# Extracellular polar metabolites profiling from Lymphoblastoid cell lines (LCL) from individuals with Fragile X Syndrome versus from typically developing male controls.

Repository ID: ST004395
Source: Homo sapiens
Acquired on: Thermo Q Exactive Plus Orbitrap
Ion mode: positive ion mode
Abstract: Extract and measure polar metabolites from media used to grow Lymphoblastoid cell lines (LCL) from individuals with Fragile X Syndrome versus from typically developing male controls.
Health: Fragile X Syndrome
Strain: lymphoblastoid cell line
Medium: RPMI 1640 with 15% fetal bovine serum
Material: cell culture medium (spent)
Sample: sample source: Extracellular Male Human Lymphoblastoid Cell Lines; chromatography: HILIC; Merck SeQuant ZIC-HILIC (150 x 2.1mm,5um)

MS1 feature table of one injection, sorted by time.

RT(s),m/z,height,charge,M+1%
279,176.092,1.1e5,-,-
279,217.118,7.4e4,-,-
279,481.174,6.4e4,-,-
280,198.095,1.9e5,-,-
280,265.136,7.6e4,-,-
282,146.117,3.7e5,-,-
282,358.154,1.9e5,-,-
282,423.187,1.1e5,-,-
282,137.071,1.0e5,-,-
283,86.072,3.5e5,-,-
283,99.043,1.2e5,-,-
283,227.118,9.1e4,-,-
283,467.195,8.1e4,-,-
283,800.272,7.3e4,-,-
283,279.131,7.3e4,-,-
283,167.069,5.9e4,-,-
285,96.056,4.2e5,-,-
285,155.093,2.5e5,-,-
285,311.146,2.0e5,-,-
285,259.190,9.9e4,-,-
285,265.117,9.8e4,-,-
285,598.347,7.0e4,-,-
286,91.055,3.3e5,-,-
286,184.060,1.6e5,-,-
286,127.098,1.2e5,-,-
286,275.138,1.1e5,-,-
286,312.125,1.1e5,-,-
286,218.144,1.1e5,-,-
286,129.055,9.3e4,-,-
286,159.065,8.5e4,-,-
286,326.378,8.5e4,-,-
286,326.145,8.1e4,-,-
286,376.179,8.0e4,-,-
286,137.051,7.8e4,-,-
286,134.071,7.2e4,-,-
286,130.162,6.9e4,-,-
286,97.055,5.6e4,-,-
287,228.122,1.8e5,-,-
287,249.107,1.5e5,-,-
287,468.170,1.1e5,-,-
287,252.089,1.0e5,-,-
287,153.102,1.0e5,-,-
287,112.076,9.4e4,-,-
289,114.054,3.8e5,-,-
289,114.079,3.8e5,-,-
289,339.141,3.5e5,-,-
289,114.028,3.3e5,-,-
289,114.106,2.5e5,-,-
289,114.052,2.4e5,-,-
289,114.082,2.0e5,-,-
289,111.020,9.7e4,-,-
290,114.073,4.2e5,-,-
290,152.022,3.0e5,-,-
290,170.092,1.8e5,-,-
290,176.092,1.4e5,-,-
290,171.138,8.8e4,-,-
290,145.133,7.9e4,-,-
292,325.153,2.1e5,1,24
292,335.174,1.9e5,-,-
292,180.138,1.9e5,-,-
292,258.132,1.4e5,-,-
292,126.103,1.2e5,-,-
292,84.056,8.6e4,-,-
292,229.133,8.5e4,-,-
292,121.077,8.5e4,-,-
292,76.357,6.3e4,-,-
292,162.102,6.2e4,-,-
292,174.131,5.7e4,-,-
292,100.040,5.2e4,-,-
293,85.029,1.6e5,-,-
293,192.102,1.6e5,-,-
293,502.316,9.0e4,-,-
293,165.113,8.5e4,-,-
293,145.097,7.9e4,-,-
293,156.102,7.4e4,-,-
293,81.070,6.4e4,-,-
293,125.038,6.2e4,-,-
295,74.072,1.0e5,-,-
295,248.064,9.9e4,-,-
295,329.092,9.3e4,-,-
295,129.055,8.5e4,-,-
295,154.086,7.7e4,-,-
295,162.091,6.7e4,-,-
295,426.169,5.4e4,-,-
295,232.118,4.7e4,-,-
296,166.079,2.6e5,-,-
296,120.077,2.5e5,-,-
296,304.059,1.9e5,-,-
296,387.084,1.5e5,-,-
296,175.119,1.2e5,-,-
296,444.125,1.2e5,-,-
296,207.113,1.1e5,-,-
296,166.096,1.0e5,-,-
296,102.066,9.3e4,-,-
296,263.032,9.1e4,-,-
296,690.212,8.8e4,-,-
296,188.068,8.7e4,-,-
296,148.076,8.1e4,-,-
296,306.054,7.4e4,-,-
296,173.165,6.8e4,-,-
296,201.196,5.9e4,-,-
296,160.124,5.2e4,-,-
297,158.124,1.4e5,-,-
297,120.087,1.3e5,-,-
297,185.092,9.5e4,-,-
297,206.103,7.9e4,-,-
297,155.081,6.5e4,-,-
297,220.133,5.9e4,-,-
297,237.087,5.6e4,-,-
297,120.071,5.1e4,-,-
297,136.062,4.8e4,-,-
297,231.170,4.2e4,-,-
297,206.139,4.1e4,-,-
299,250.051,3.9e5,-,-
299,107.049,3.2e5,-,-
299,244.097,2.2e5,-,-
299,320.096,1.3e5,-,-
299,397.110,1.3e5,-,-
299,269.074,1.2e5,-,-
299,217.027,1.1e5,-,-
299,93.070,1.1e5,-,-
299,119.069,1.0e5,-,-
299,150.063,8.5e4,-,-
299,283.140,8.4e4,-,-
299,261.121,7.6e4,-,-
299,474.312,6.2e4,-,-
299,156.065,6.2e4,-,-
299,219.032,5.6e4,-,-
299,263.081,4.7e4,-,-
300,238.071,3.4e5,-,-
300,276.144,2.8e5,-,-
300,409.066,1.6e5,-,-
300,316.136,1.6e5,-,-
300,214.071,1.3e5,-,-
300,188.092,1.2e5,-,-
300,180.099,8.2e4,-,-
300,111.020,8.0e4,-,-
300,105.070,7.6e4,-,-
300,168.149,7.4e4,-,-
300,280.119,5.1e4,-,-
300,186.008,4.6e4,-,-
300,195.113,4.2e4,-,-
302,158.113,2.4e5,-,-
302,196.073,1.5e5,-,-
302,359.326,1.2e5,-,-
302,189.113,5.6e4,-,-
302,98.080,5.6e4,-,-
302,218.103,5.4e4,-,-
302,111.044,5.3e4,-,-
302,216.124,5.3e4,-,-
302,163.075,4.9e4,-,-
302,142.062,4.2e4,-,-
302,124.040,3.8e4,-,-
302,269.211,3.5e4,-,-
303,341.156,3.7e5,1,22
303,144.065,1.5e5,-,-
303,242.113,1.3e5,-,-
303,250.043,6.7e4,-,-
303,189.073,6.0e4,-,-
303,129.066,4.5e4,-,-
303,109.101,4.1e4,-,-
305,112.046,1.2e5,-,-
305,302.123,9.6e4,-,-
306,133.133,4.6e4,-,-
306,157.994,4.4e4,-,-
306,191.093,4.4e4,-,-
307,159.157,4.9e4,-,-
307,83.050,4.3e4,-,-
309,124.112,1.0e5,-,-
309,122.097,9.4e4,-,-
309,709.513,7.9e4,-,-
309,144.927,7.5e4,-,-
309,117.139,5.7e4,-,-
309,208.133,5.0e4,-,-
310,128.954,3.4e5,-,-
310,113.048,3.2e5,-,-
310,112.046,2.1e5,-,-
310,203.103,8.8e4,-,-
310,112.058,5.5e4,-,-
310,178.035,5.1e4,-,-
310,182.092,5.0e4,-,-
310,127.098,5.0e4,-,-
310,150.128,4.9e4,-,-
310,199.108,3.1e4,-,-
312,133.043,1.9e5,-,-
312,139.098,1.3e5,-,-
312,304.299,7.2e4,-,-
312,165.077,6.0e4,-,-
312,138.091,4.6e4,-,-
312,185.128,4.3e4,-,-
312,150.066,4.0e4,-,-
312,184.108,3.8e4,-,-
313,266.053,2.9e5,-,-
313,163.098,2.3e5,-,-
313,151.097,1.6e5,-,-
313,126.055,1.4e5,-,-
313,138.103,1.3e5,-,-
313,150.103,1.3e5,-,-
313,477.170,1.2e5,-,-
313,179.093,1.1e5,-,-
313,87.056,8.7e4,-,-
313,216.196,8.7e4,-,-
313,100.051,8.4e4,-,-
313,105.111,7.4e4,-,-
313,178.108,7.3e4,-,-
313,168.113,6.9e4,-,-
313,339.264,6.7e4,-,-
313,88.079,6.6e4,-,-
313,103.087,6.4e4,-,-
313,183.149,6.1e4,-,-
313,146.154,6.0e4,-,-
313,181.108,5.9e4,-,-
313,127.062,5.6e4,-,-
313,142.097,5.5e4,-,-
313,107.061,5.5e4,-,-
313,153.139,5.3e4,-,-
313,100.087,5.2e4,-,-
313,122.060,4.9e4,-,-
313,180.102,4.5e4,-,-
313,181.097,4.5e4,-,-
313,99.067,4.4e4,-,-
313,214.108,3.9e4,-,-
313,213.160,3.8e4,-,-
313,154.061,3.6e4,-,-
315,149.082,1.5e5,-,-
315,403.425,1.2e5,-,-
315,193.108,9.3e4,-,-
315,251.083,8.8e4,-,-
315,153.077,8.2e4,-,-
315,123.092,7.0e4,-,-
315,162.102,6.8e4,-,-
315,135.066,6.7e4,-,-
315,162.112,6.7e4,-,-
315,94.040,6.5e4,-,-
315,229.012,5.8e4,-,-
315,169.108,5.6e4,-,-
315,153.066,5.2e4,-,-
315,182.104,5.1e4,-,-
315,285.200,4.3e4,-,-
316,208.064,2.1e5,-,-
316,112.047,2.1e5,-,-
316,112.054,1.6e5,-,-
316,129.139,1.3e5,-,-
316,120.102,1.1e5,-,-
316,159.028,8.5e4,-,-
316,112.056,8.0e4,-,-
316,95.024,7.4e4,-,-
316,183.069,6.9e4,-,-
316,167.118,5.8e4,-,-
317,127.123,2.1e5,-,-
317,339.141,6.7e4,-,-
317,159.157,6.1e4,-,-
317,121.040,4.2e4,-,-
317,195.113,3.9e4,-,-
317,200.128,3.6e4,-,-
319,186.076,7.3e4,-,-
319,165.062,7.1e4,-,-
319,272.999,5.4e4,-,-
319,112.089,5.4e4,-,-
319,175.090,5.4e4,-,-
319,210.112,5.2e4,-,-
319,163.086,5.0e4,-,-
319,71.050,4.9e4,-,-
320,485.199,2.0e5,-,-
320,172.097,1.6e5,-,-
320,157.061,7.6e4,-,-
320,272.258,6.1e4,-,-
320,286.151,5.8e4,-,-
320,206.048,4.8e4,-,-
320,420.331,3.5e4,-,-
322,237.196,5.6e4,-,-
322,124.076,4.9e4,-,-
322,203.971,4.3e4,-,-
322,160.152,4.1e4,-,-
323,107.967,2.2e5,-,-
323,709.196,1.3e5,-,-
323,176.066,1.2e5,-,-
323,426.075,7.4e4,-,-
323,76.357,5.5e4,-,-
323,142.142,5.3e4,-,-
323,284.124,4.7e4,-,-
323,313.175,4.6e4,-,-
323,399.250,3.9e4,-,-
324,258.108,3.0e5,-,-
324,136.076,1.7e5,-,-
324,292.043,1.4e5,-,-
324,213.123,7.9e4,-,-
324,191.093,5.9e4,-,-
324,178.097,5.3e4,-,-
324,170.117,5.2e4,-,-
324,358.222,4.9e4,-,-
324,348.237,4.4e4,-,-
324,246.074,4.0e4,-,-
326,192.065,2.9e5,-,-
326,94.065,2.8e5,-,-
326,262.165,2.2e5,-,-
326,221.092,1.3e5,-,-
326,343.093,1.3e5,-,-
326,450.210,9.0e4,-,-
326,193.095,8.2e4,-,-
326,294.039,5.4e4,-,-
326,161.096,4.6e4,-,-
326,156.006,3.8e4,-,-
326,142.134,3.8e4,-,-
327,139.988,2.9e5,-,-
327,269.124,2.7e5,-,-
327,341.098,2.6e5,-,-
327,132.117,1.5e5,-,-
327,203.081,1.3e5,-,-
327,280.090,1.2e5,-,-
327,201.976,1.1e5,-,-
327,204.087,8.8e4,-,-
327,168.077,8.6e4,-,-
327,382.111,7.4e4,-,-
327,76.357,6.9e4,-,-
327,187.108,6.8e4,-,-
327,114.037,6.6e4,-,-
327,133.079,6.3e4,-,-
327,185.048,6.2e4,-,-
327,226.085,5.4e4,-,-
327,228.123,5.3e4,-,-
327,132.084,5.0e4,-,-
327,236.124,4.9e4,-,-
327,89.060,4.0e4,-,-
329,122.081,4.1e5,-,-
329,200.164,1.2e5,-,-
329,111.044,6.0e4,-,-
329,143.011,5.5e4,-,-
329,486.292,4.3e4,-,-
329,218.211,4.3e4,-,-
329,178.035,3.5e4,-,-
330,291.116,2.7e5,-,-
330,183.113,1.3e5,-,-
330,334.222,9.9e4,-,-
330,258.991,9.5e4,-,-
330,144.096,8.5e4,-,-
330,176.070,6.8e4,-,-
330,236.055,6.5e4,-,-
330,172.169,6.1e4,-,-
330,124.041,5.8e4,-,-
330,195.068,4.4e4,-,-
330,105.111,4.1e4,-,-
332,84.045,4.2e5,-,-
332,98.060,1.3e5,-,-
332,492.122,1.2e5,-,-
332,222.087,7.4e4,-,-
332,320.134,6.7e4,-,-
332,123.067,4.3e4,-,-
333,219.134,7.4e4,-,-
333,132.081,6.4e4,-,-
333,99.100,6.0e4,-,-
333,198.074,5.6e4,-,-
333,710.198,5.5e4,-,-
333,474.312,5.0e4,-,-
334,152.070,2.6e5,-,-
334,182.058,8.2e4,-,-
334,140.037,3.5e4,-,-
336,244.097,3.2e5,-,-
336,186.087,2.4e5,-,-
336,476.062,7.5e4,-,-
336,110.097,6.9e4,-,-
336,71.050,6.2e4,-,-
336,95.086,6.0e4,-,-
336,216.066,5.0e4,-,-
336,170.129,3.8e4,-,-
337,166.086,4.2e5,-,-
337,325.038,2.9e5,-,-
337,177.058,1.5e5,-,-
337,343.127,8.8e4,-,-
337,171.146,5.5e4,-,-
339,277.284,2.2e5,-,-
339,268.022,1.8e5,-,-
339,164.070,1.8e5,-,-
339,169.097,1.7e5,-,-
339,151.144,1.6e5,-,-
339,261.120,1.4e5,-,-
339,186.112,8.0e4,-,-
339,227.139,7.1e4,-,-
339,157.097,6.5e4,-,-
339,88.112,5.4e4,-,-
340,227.102,2.6e5,-,-
340,171.076,2.3e5,-,-
340,151.097,1.3e5,-,-
340,315.011,1.0e5,-,-
340,322.088,9.6e4,-,-
340,208.118,7.8e4,-,-
340,174.131,7.5e4,-,-
340,134.032,7.5e4,-,-
340,249.084,6.5e4,-,-
342,79.042,3.9e5,-,-
342,86.100,2.2e5,-,-
342,358.090,1.9e5,-,-
342,151.060,1.6e5,-,-
342,270.018,1.3e5,-,-
342,184.108,6.2e4,-,-
343,160.097,4.2e5,-,-
343,140.986,3.8e5,-,-
343,119.093,2.1e5,-,-
343,370.233,1.0e5,-,-
343,142.086,1.0e5,-,-
